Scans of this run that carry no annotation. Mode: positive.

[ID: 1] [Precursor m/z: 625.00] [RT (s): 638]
       mz abundance
   98.961       260
  100.076       152
  109.102       133
  123.081       217
  133.086       187
  201.046       404
  279.093       418
  322.272       183
  355.281       192
  369.260       390
  385.178       236
  399.308       261
  404.246       466
  441.282       452
  443.332       521
  460.203       158
  466.220       999
  467.223       201
  467.374       274
  473.342       193
  487.359       553
  488.203       156
  517.292       137
  531.385       519
  575.284       332
  575.411       487
  576.415       136
  619.435       434

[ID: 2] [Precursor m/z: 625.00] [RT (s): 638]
       mz abundance
   95.086       132
   98.962       237
  100.076       129
  123.080       171
  133.087       181
  201.046       414
  279.093       372
  322.273       207
  355.282       181
  369.260       323
  385.178       223
  399.308       206
  404.246       518
  441.282       354
  443.332       371
  460.204       164
  466.220       999
  467.224       177
  467.373       149
  473.345       226
  487.358       460
  488.202       142
  531.383       439
  533.345       130
  575.284       327
  575.409       405
  619.435       375
  620.442       131

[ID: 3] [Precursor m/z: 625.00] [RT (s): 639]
       mz abundance
   98.961       231
  100.076       124
  123.081       183
  124.086       107
  133.087       195
  201.047       390
  279.093       333
  322.272       192
  355.280       174
  369.260       262
  385.178       228
  399.305       183
  404.246       514
  405.250       105
  429.313       108
  441.282       218
  443.332       346
  460.203       147
  466.220       999
  467.225       202
  473.343       247
  487.359       367
  488.201       158
  531.384       351
  575.284       469
  575.410       361
  576.289       108
  619.436       351

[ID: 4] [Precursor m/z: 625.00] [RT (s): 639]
       mz abundance
   98.961       234
  100.075       108
  123.081       162
  133.087       144
  201.047       346
  279.094       317
  311.252       116
  322.273       193
  355.281       146
  369.260       191
  385.178       199
  399.309       157
  404.247       533
  405.248       125
  441.282       141
  443.332       288
  460.205       168
  466.220       999
  467.224       197
  473.343       279
  487.359       351
  488.201       117
  531.384       336
  533.344       113
  575.284       540
  575.410       335
  576.288       132
  619.434       324

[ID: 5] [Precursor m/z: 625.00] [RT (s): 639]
       mz abundance
   98.961       179
  100.076       115
  123.081       140
  133.086       119
  201.047       302
  279.094       296
  311.253       118
  322.273       174
  355.283       169
  369.259       168
  385.179       189
  399.307       172
  404.246       507
  405.249       102
  429.316       110
  443.333       268
  460.205       162
  466.220       999
  467.224       169
  473.342       296
  487.359       296
  488.202       129
  531.384       283
  533.343       102
  575.282       695
  575.411       320
  576.287       150
  619.437       311

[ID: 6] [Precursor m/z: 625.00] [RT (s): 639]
       mz abundance
   98.962       223
  100.076       111
  123.080       139
  133.086       123
  201.047       329
  279.094       277
  311.254       125
  322.273       193
  355.281       155
  369.260       183
  385.178       172
  399.307       151
  404.246       483
  405.251       127
  413.286       124
  443.332       262
  460.203       175
  466.220       999
  467.223       187
  473.343       333
  487.358       257
  488.203       142
  531.384       259
  575.282       825
  575.411       274
  576.287       190
  591.260       110
  619.437       263

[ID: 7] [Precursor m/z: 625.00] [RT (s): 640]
       mz abundance
   98.961       199
  123.080       137
  133.087       116
  201.047       292
  279.094       289
  311.254       115
  322.271       213
  355.280       164
  369.260       176
  385.177       187
  399.308       151
  404.247       520
  405.251       127
  413.287       272
  443.334       240
  460.203       140
  466.220       966
  467.223       191
  473.343       400
  487.359       234
  488.203       142
  531.383       243
  533.345       117
  575.282       999
  575.410       220
  576.287       239
  591.258       139
  619.435       256

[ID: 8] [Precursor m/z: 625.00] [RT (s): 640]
       mz abundance
   98.961       159
  123.081       121
  133.086        96
  201.046       252
  279.093       244
  311.253       102
  322.273       149
  355.280       152
  365.267       152
  369.261       169
  385.178       163
  399.306       104
  404.246       411
  413.286       323
  443.333       199
  459.306       123
  460.205       110
  466.220       826
  467.224       152
  473.342       388
  487.358       198
  488.203       128
  531.385       191
  575.282       999
  575.411       207
  576.287       231
  591.259       125
  619.436       185

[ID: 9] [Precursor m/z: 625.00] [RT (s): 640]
       mz abundance
   98.962       171
  123.081       115
  201.046       240
  279.093       235
  322.272       137
  355.281       196
  365.268       225
  369.260       169
  385.178       166
  399.307       122
  404.246       354
  413.286       432
  441.266       112
  443.333       194
  459.307       116
  460.204       104
  466.220       710
  467.224       148
  473.343       380
  474.348        93
  487.358       191
  488.203       119
  531.382       159
  575.283       999
  575.407       175
  576.286       222
  591.257       122
  619.437       155

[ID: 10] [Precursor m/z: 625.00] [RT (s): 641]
       mz abundance
   98.962       143
  123.081       116
  201.046       250
  279.093       223
  311.252        81
  322.272       107
  355.281       221
  365.267       274
  369.260       171
  385.178       169
  399.307       101
  404.246       275
  413.286       509
  414.290       109
  441.264       157
  443.333       168
  459.309        82
  466.220       600
  467.224       121
  473.343       352
  487.358       150
  488.203        90
  531.385       135
  575.283       999
  575.408       135
  576.286       233
  591.258       126
  619.435       126

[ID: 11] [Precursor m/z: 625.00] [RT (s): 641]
       mz abundance
   98.962       141
  123.081        98
  201.047       221
  279.093       209
  311.255        79
  322.274        79
  355.282       273
  365.268       295
  369.260       192
  385.179       154
  387.254        91
  399.308       106
  404.246       225
  413.287       536
  414.291       125
  441.264       230
  443.332       149
  466.219       466
  467.224        87
  473.343       340
  487.359       134
  488.202        83
  531.383       119
  575.283       999
  575.408       141
  576.286       238
  591.259       127
  619.435       103

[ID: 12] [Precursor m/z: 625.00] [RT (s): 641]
       mz abundance
   98.961       157
  100.076        86
  123.081        99
  201.047       206
  279.093       200
  311.256        90
  355.281       325
  365.268       251
  369.261       206
  385.179       168
  387.253        98
  399.306       114
  404.246       195
  413.287       571
  414.290       124
  441.263       301
  443.334       138
  466.220       415
  473.342       361
  487.358       122
  489.317        85
  531.383       131
  575.282       999
  575.409       123
  576.287       234
  577.286        84
  591.256       106
  619.434       120

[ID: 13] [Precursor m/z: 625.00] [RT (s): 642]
       mz abundance
   98.962       149
  100.076        74
  123.081       105
  201.046       207
  279.094       200
  355.281       324
  365.267       178
  369.260       215
  385.177       162
  387.253        87
  399.306       130
  404.246       151
  413.286       539
  414.290       103
  441.263       282
  443.332       131
  457.307        92
  466.219       313
  467.307        76
  473.342       331
  487.358       108
  489.319        82
  531.384       107
  575.282       999
  575.408       128
  576.287       230
  591.255       118
  619.433       122

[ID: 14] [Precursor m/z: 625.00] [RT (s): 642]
       mz abundance
   98.962       151
  123.081        97
  201.047       193
  279.093       173
  311.254        77
  355.281       345
  365.268       114
  369.260       170
  385.178       152
  399.307       136
  404.245        99
  413.286       448
  414.291        91
  441.264       248
  443.332       134
  457.312       146
  466.221       248
  467.306        98
  473.341       333
  487.356       109
  489.318        87
  531.383       103
  575.282       999
  575.409       107
  576.287       259
  577.284        76
  591.257       137
  619.438        92

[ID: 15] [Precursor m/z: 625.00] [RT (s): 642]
       mz abundance
   98.961       142
  100.076        85
  109.102        70
  123.080        84
  201.046       204
  279.093       206
  355.281       329
  369.259       137
  385.178       172
  399.308       175
  404.244        92
  413.286       370
  414.290        86
  441.264       170
  443.332       123
  457.311       205
  466.221       176
  467.306        87
  473.342       331
  487.358       108
  489.320        99
  531.383       103
  575.282       999
  575.409        85
  576.285       225
  577.283        72
  591.257       114
  619.437        88

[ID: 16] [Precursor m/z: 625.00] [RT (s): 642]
       mz abundance
   98.961       140
  100.076        80
  123.081       104
  201.046       203
  279.094       213
  355.281       343
  369.260       108
  374.301        96
  385.179       163
  399.306       214
  413.286       345
  441.264       106
  443.333       146
  457.312       292
  459.309        71
  466.220       144
  467.307       102
  473.343       354
  474.347        72
  487.357       104
  489.319       101
  531.385        79
  575.282       999
  575.408        85
  576.286       249
  577.284        76
  591.255       120
  619.433        97

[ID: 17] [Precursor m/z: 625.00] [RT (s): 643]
       mz abundance
   98.962       136
  123.081        93
  201.045       179
  275.110        84
  279.094       214
  355.281       318
  374.302       120
  385.178       189
  399.307       258
  413.286       330
  414.289        74
  443.331       155
  457.312       365
  458.314        88
  459.310        93
  466.221        96
  467.308       146
  473.341       329
  487.358       101
  489.318        93
  531.385        83
  562.370        74
  575.282       999
  575.408        80
  576.287       254
  577.285        81
  591.255       108
  619.432        72

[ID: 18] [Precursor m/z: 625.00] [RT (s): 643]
       mz abundance
   95.086        72
   98.962       146
  100.076        81
  123.081        90
  133.087        74
  201.046       204
  275.110        92
  279.094       208
  355.281       318
  365.268        78
  374.301       137
  385.178       186
  399.307       309
  413.287       336
  443.333       186
  457.312       415
  458.317        91
  459.311       113
  467.306       152
  467.808        70
  473.342       337
  487.358       110
  562.367        91
  575.282       999
  575.407        95
  576.286       241
  577.288        73
  591.257       142

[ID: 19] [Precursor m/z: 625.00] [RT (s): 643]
       mz abundance
   98.962       186
  100.076        94
  123.080        97
  201.047       252
  275.109        98
  279.093       219
  305.247       100
  355.282       376
  365.267        89
  374.301       170
  385.179       245
  399.307       345
  413.287       476
  414.292       106
  443.333       228
  457.313       510
  458.317       117
  459.307       135
  467.308       224
  473.341       345
  487.360       125
  489.317       123
  501.338       101
  562.365        93
  575.283       999
  575.408        97
  576.286       247
  591.259       133

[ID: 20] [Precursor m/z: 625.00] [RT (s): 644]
       mz abundance
   98.961       212
  123.081       124
  201.046       274
  275.111       115
  279.093       283
  355.281       417
  365.269       147
  374.303       161
  385.179       279
  387.251       121
  399.307       405
  413.286       574
  414.289       110
  443.333       308
  457.312       562
  458.319       112
  459.309       144
  467.306       261
  467.809       118
  473.341       378
  487.360       161
  489.318       162
  501.336       171
  531.382       118
  562.366       110
  575.282       999
  576.286       221
  591.257       109

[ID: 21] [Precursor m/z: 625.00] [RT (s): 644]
       mz abundance
   98.962       234
  100.077       124
  123.081       145
  124.086       114
  201.047       346
  279.093       327
  355.281       448
  365.268       147
  374.302       201
  385.178       331
  399.307       493
  413.286       776
  414.290       148
  441.267       123
  443.333       447
  457.311       554
  458.315       121
  459.308       139
  467.307       341
  467.808       156
  473.341       372
  487.357       204
  489.318       222
  501.340       279
  531.382       128
  562.365       127
  575.282       999
  576.287       209

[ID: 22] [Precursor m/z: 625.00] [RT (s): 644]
       mz abundance
   98.962       270
  123.081       182
  201.046       344
  279.093       347
  355.281       434
  374.302       315
  385.177       428
  387.251       133
  399.307       517
  413.286       960
  414.290       193
  441.266       143
  443.332       551
  457.312       582
  459.309       142
  467.306       445
  467.811       216
  473.341       350
  487.358       322
  489.317       298
  501.338       382
  531.383       173
  562.364       175
  575.283       999
  575.406       134
  576.285       183
  619.309       142
  619.434       136

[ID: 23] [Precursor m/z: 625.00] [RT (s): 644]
       mz abundance
   98.961       254
  123.081       160
  133.086       123
  201.046       349
  279.093       365
  355.282       416
  374.302       459
  385.178       446
  399.307       486
  413.286       999
  414.291       206
  441.265       122
  443.334       556
  444.338       137
  457.313       524
  467.307       483
  467.808       189
  473.341       284
  487.358       315
  489.319       312
  501.337       481
  531.383       167
  562.365       166
  575.283       669
  575.409       136
  576.286       152
  619.310       176
  619.438       121

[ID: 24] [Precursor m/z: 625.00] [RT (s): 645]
       mz abundance
   98.961       234
  123.081       169
  133.087       138
  201.047       369
  279.093       390
  355.281       323
  374.302       561
  375.304       126
  385.178       548
  399.308       479
  413.286       999
  414.291       186
  441.264       124
  443.332       569
  457.313       511
  458.317       127
  467.306       529
  467.810       219
  473.344       241
  487.359       338
  489.319       353
  501.338       558
  531.385       226
  562.362       162
  575.283       473
  575.408       149
  619.312       227
  619.436       129

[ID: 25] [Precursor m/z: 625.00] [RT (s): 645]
       mz abundance
   98.962       314
  123.081       147
  201.046       370
  279.094       357
  355.281       290
  374.302       726
  375.305       160
  385.178       680
  399.307       543
  413.287       999
  414.291       228
  443.333       617
  444.340       142
  457.312       589
  467.307       604
  467.809       307
  473.341       186
  487.359       446
  489.319       389
  501.337       596
  517.364       142
  531.386       270
  545.361       175
  562.362       179
  575.282       373
  575.411       210
  619.309       316
  619.436       163

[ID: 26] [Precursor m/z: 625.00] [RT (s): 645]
       mz abundance
   98.961       320
  100.076       172
  123.080       185
  201.046       435
  279.093       360
  355.281       218
  374.302       999
  375.305       209
  385.177       980
  399.307       572
  413.286       921
  443.332       651
  457.312       791
  458.316       185
  467.306       774
  467.807       290
  473.341       236
  487.358       482
  489.319       361
  501.338       624
  517.367       173
  531.385       367
  545.365       288
  562.364       204
  575.283       304
  575.410       287
  619.309       530
  619.436       222

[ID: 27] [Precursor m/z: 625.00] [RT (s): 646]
       mz abundance
   98.962       317
  100.076       154
  123.080       184
  201.047       429
  279.093       424
  355.282       186
  374.303       816
  375.305       206
  385.178       999
  399.307       479
  413.286       559
  443.332       561
  457.312       840
  458.316       169
  467.307       737
  467.808       298
  473.340       192
  487.359       500
  489.320       292
  501.337       515
  517.367       190
  531.384       317
  545.363       292
  562.364       154
  575.284       182
  575.410       267
  619.309       622
  619.434       204

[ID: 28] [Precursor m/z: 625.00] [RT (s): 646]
       mz abundance
   98.961       239
  123.081       163
  201.047       343
  279.093       313
  355.281       133
  374.302       661
  375.304       132
  385.177       999
  386.181       167
  399.307       323
  413.287       270
  438.160       128
  443.332       457
  457.312       744
  458.317       151
  467.308       672
  467.809       279
  473.336       160
  487.359       340
  489.319       177
  501.336       347
  517.367       157
  531.385       289
  545.363       257
  575.411       220
  619.309       676
  619.434       197
  620.313       164

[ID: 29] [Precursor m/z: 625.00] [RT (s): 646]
       mz abundance
   98.961       179
  123.082       126
  201.046       242
  279.094       260
  374.302       462
  379.161       118
  385.178       999
  386.181       184
  399.307       230
  413.287       157
  438.161       153
  443.333       375
  457.312       622
  458.316       154
  467.307       542
  467.808       246
  473.333       112
  487.360       292
  489.319       140
  501.336       256
  517.367       159
  531.384       218
  545.362       220
  562.365       125
  575.410       180
  619.309       782
  619.435       175
  620.312       186

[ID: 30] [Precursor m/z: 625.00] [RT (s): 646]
       mz abundance
   98.962       149
  100.076        84
  123.080        93
  201.047       235
  279.093       234
  374.303       336
  379.161       115
  385.177       999
  386.181       174
  399.307       148
  438.160       144
  443.333       289
  457.312       499
  458.320       101
  467.306       431
  467.809       204
  473.332       118
  487.358       222
  489.317        90
  501.336       243
  517.367       161
  531.383       155
  545.364       148
  575.409       146
  589.387       108
  619.308       836
  619.435       114
  620.313       207

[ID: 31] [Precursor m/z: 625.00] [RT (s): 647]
       mz abundance
   98.961       105
  123.080        76
  201.046       193
  279.093       193
  374.302       209
  379.162       137
  385.177       999
  386.182       182
  399.308       102
  438.159       164
  443.333       207
  457.312       381
  458.315        77
  467.306       366
  467.808       171
  473.327       126
  487.357       171
  501.339       206
  517.369       183
  531.385       132
  545.364       126
  562.363        70
  575.411       121
  589.388        96
  619.308       899
  619.435       111
  620.313       239
  621.310        69

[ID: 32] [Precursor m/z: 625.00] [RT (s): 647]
       mz abundance
   98.961       105
  100.076        65
  123.080        79
  201.046       165
  279.093       163
  374.302       116
  379.161       140
  385.177       999
  386.181       197
  399.307        79
  438.159       178
  440.156        69
  443.333       171
  457.312       275
  467.306       334
  467.809       146
  473.328       130
  487.357       170
  501.337       212
  517.368       210
  531.384       109
  545.362       108
  575.409       108
  589.392        71
  619.308       966
  619.434        99
  620.311       237
  621.313        90

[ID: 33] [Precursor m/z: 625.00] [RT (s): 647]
       mz abundance
   98.962       104
  123.081        78
  201.047       183
  279.094       173
  379.161       144
  385.178       999
  386.181       184
  387.175        61
  395.257        80
  401.152        66
  438.160       174
  440.156        70
  443.334       120
  457.313       209
  467.306       289
  467.809       149
  473.327       142
  487.359       134
  501.339       196
  517.369       223
  531.383       106
  545.363        84
  575.408        91
  589.389        72
  619.309       993
  619.436        93
  620.312       265
  621.312        92

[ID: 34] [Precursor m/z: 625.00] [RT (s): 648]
       mz abundance
   98.962        86
  123.081        60
  201.047       147
  279.093       135
  379.161       157
  385.178       980
  386.181       187
  395.258        68
  401.153        61
  420.188        60
  438.160       182
  440.156        68
  443.332        96
  457.313       119
  467.307       300
  467.809       132
  473.327       131
  487.359       111
  501.339       205
  517.369       243
  531.385        95
  545.363        75
  575.409        78
  589.390        65
  619.309       999
  619.435        79
  620.312       277
  621.312        94

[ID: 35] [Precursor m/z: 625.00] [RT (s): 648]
       mz abundance
   98.961        90
  100.076        59
  123.081        61
  201.046       135
  279.093       138
  379.160       165
  385.177       975
  386.181       189
  387.176        65
  401.151        62
  438.160       194
  440.157        73
  443.333        80
  457.313        90
  467.306       274
  467.807       122
  473.328       106
  487.359        87
  501.338       190
  517.369       241
  518.372        61
  531.384        87
  545.364        82
  575.411        74
  619.308       999
  619.434        77
  620.312       283
  621.310        88

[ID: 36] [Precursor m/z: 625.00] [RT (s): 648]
       mz abundance
   98.962        85
  123.081        58
  201.046       120
  256.263       110
  263.200        83
  279.093       132
  379.160       164
  385.177       999
  386.180       183
  387.177        56
  401.151        57
  420.188        58
  438.160       179
  440.154        71
  443.333        62
  467.307       241
  467.809       118
  473.323        66
  487.358        73
  501.337       154
  517.368       242
  531.383        69
  545.363        76
  575.409        64
  619.308       986
  619.435        69
  620.312       249
  621.311        90

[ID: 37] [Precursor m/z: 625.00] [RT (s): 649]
       mz abundance
   98.962        76
  123.081        56
  201.046       126
  256.264       243
  263.200        85
  279.094       120
  379.160       153
  385.177       999
  386.181       188
  387.178        57
  387.251        52
  401.153        66
  420.188        54
  438.160       186
  440.155        66
  467.306       232
  467.809        96
  487.358        55
  501.337       129
  517.369       239
  518.372        56
  531.385        61
  545.363        92
  575.409        54
  619.308       934
  619.435        63
  620.310       240
  621.313        88

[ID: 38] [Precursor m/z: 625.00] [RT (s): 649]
       mz abundance
   98.961        69
  123.080        56
  201.046       141
  256.263       475
  257.266        76
  263.200        88
  279.093       124
  353.174        51
  379.160       165
  385.177       999
  386.181       202
  387.178        52
  401.152        61
  438.159       193
  440.157        76
  443.334        48
  467.306       223
  467.809       110
  501.338        95
  517.369       249
  518.372        58
  545.365       102
  575.412        49
  589.391        57
  619.309       926
  619.433        68
  620.312       243
  621.310        80

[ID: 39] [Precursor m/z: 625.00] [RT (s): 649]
       mz abundance
   98.961        79
  100.076        55
  123.080        59
  201.046       133
  256.263       760
  257.267       134
  263.200        73
  279.093       137
  353.173        55
  368.425        56
  379.160       154
  385.177       999
  386.180       201
  387.177        59
  401.152        58
  438.160       190
  440.156        74
  467.306       229
  467.809       101
  501.337        71
  517.368       245
  518.372        57
  545.363        90
  589.390        54
  619.308       892
  619.435        64
  620.312       232
  621.310        80

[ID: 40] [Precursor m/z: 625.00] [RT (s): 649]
       mz abundance
   98.961        75
  100.076        49
  123.081        57
  201.047       126
  256.263       999
  257.267       170
  263.199        47
  279.093       120
  353.172        76
  368.424       312
  369.428        65
  379.161       159
  385.178       978
  386.181       181
  387.179        51
  401.152        57
  438.160       186
  440.157        63
  467.306       211
  467.809        97
  517.369       209
  518.375        52
  545.364        77
  589.394        50
  619.309       875
  619.434        56
  620.313       234
  621.313        70

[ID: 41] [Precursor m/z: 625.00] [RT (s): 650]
       mz abundance
   98.961        66
  123.081        45
  201.046       108
  256.263       999
  257.266       176
  279.093       108
  353.172        76
  368.424       879
  369.427       228
  374.303        43
  379.160       138
  385.178       853
  386.180       157
  387.178        44
  401.152        52
  420.189        42
  438.159       148
  440.155        63
  443.334        45
  467.307       169
  467.809        79
  517.369       187
  518.371        44
  545.364        61
  619.308       731
  619.433        50
  620.312       178
  621.310        63

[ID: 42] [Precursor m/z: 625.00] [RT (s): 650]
       mz abundance
   98.961        36
  201.046        52
  256.264       497
  257.267        91
  279.093        51
  353.173        35
  355.283        34
  368.425       999
  369.428       259
  370.431        25
  374.303        25
  379.161        70
  385.178       422
  386.182        81
  387.177        23
  401.152        26
  438.160        81
  440.158        28
  443.334        24
  467.308        87
  467.810        36
  517.369        86
  545.364        25
  589.388        26
  619.309       327
  619.434        22
  620.313        89
  621.314        30

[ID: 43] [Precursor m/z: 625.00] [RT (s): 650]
       mz abundance
   98.962        20
  201.046        35
  256.263       251
  257.267        41
  279.093        33
  353.172        20
  355.281        31
  368.424       999
  369.428       266
  370.431        27
  379.160        39
  385.177       253
  386.181        51
  438.159        43
  467.306        53
  467.808        23
  517.368        44
  619.308       182
  620.313        46

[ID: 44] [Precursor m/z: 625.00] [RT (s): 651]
       mz abundance
  201.046        32
  256.263       125
  257.267        21
  279.093        28
  355.281        36
  368.424       999
  369.428       261
  370.431        27
  379.161        30
  385.177       185
  386.180        34
  438.159        32
  467.307        35
  517.367        27
  619.308       108
  620.312        27

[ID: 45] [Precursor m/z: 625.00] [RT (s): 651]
       mz abundance
  201.046        24
  256.263        71
  279.093        23
  355.281        48
  368.424       999
  369.428       261
  370.431        26
  379.160        24
  385.177       163
  386.181        31
  438.160        28
  467.305        32
  619.308        81

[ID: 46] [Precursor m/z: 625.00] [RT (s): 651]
       mz abundance
  201.046        24
  256.263        39
  279.093        26
  355.281        64
  368.424       999
  369.427       258
  370.431        28
  379.159        24
  385.177       162
  386.181        31
  438.159        29
  467.307        32
  619.309        62

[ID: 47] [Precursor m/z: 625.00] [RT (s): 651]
       mz abundance
  201.046        31
  279.093        28
  355.281        92
  368.424       999
  369.427       258
  370.430        24
  379.160        26
  385.177       179
  386.181        37
  399.307        27
  438.160        29
  467.306        33
  619.308        49

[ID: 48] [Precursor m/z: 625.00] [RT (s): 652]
       mz abundance
  201.046        33
  279.093        35
  355.281       115
  356.284        21
  368.424       999
  369.428       254
  370.431        24
  379.160        31
  385.177       210
  386.181        41
  399.307        52
  438.160        33
  467.307        37
  619.308        41

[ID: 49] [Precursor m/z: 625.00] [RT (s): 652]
       mz abundance
   98.961        24
  201.047        41
  279.093        35
  355.281       143
  356.284        28
  368.424       999
  369.427       262
  370.431        26
  379.160        33
  385.177       260
  386.180        48
  399.307       109
  400.312        22
  438.160        40
  443.332        28
  467.306        44
  619.309        33
  619.434        22

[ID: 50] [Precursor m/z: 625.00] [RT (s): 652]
       mz abundance
   98.962        30
  100.076        20
  123.080        22
  201.046        53
  279.093        53
  355.281       180
  356.284        33
  368.424       999
  369.428       262
  370.430        23
  379.162        44
  385.177       300
  386.181        58
  399.307       193
  400.311        40
  438.160        43
  443.332        50
  467.306        44
  467.807        21
  561.397        20
  619.309        27
  619.434        31

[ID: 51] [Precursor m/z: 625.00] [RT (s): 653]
       mz abundance
   98.962        42
  100.076        23
  123.081        28
  201.047        58
  279.093        59
  355.281       199
  356.284        34
  368.424       999
  369.427       251
  370.430        25
  379.161        50
  385.177       363
  386.181        69
  399.306       331
  400.311        66
  401.154        24
  438.159        52
  443.332       110
  444.336        24
  457.312        30
  467.307        57
  467.808        23
  479.261        20
  487.358        29
  555.294        20
  561.392        33
  619.309        22
  619.434        31

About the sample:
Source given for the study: cover crops
Setting: hydroponic
Material: root exudate
Method: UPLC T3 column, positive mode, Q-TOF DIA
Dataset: CoverCrop RootExudates LCMS/MS DIA
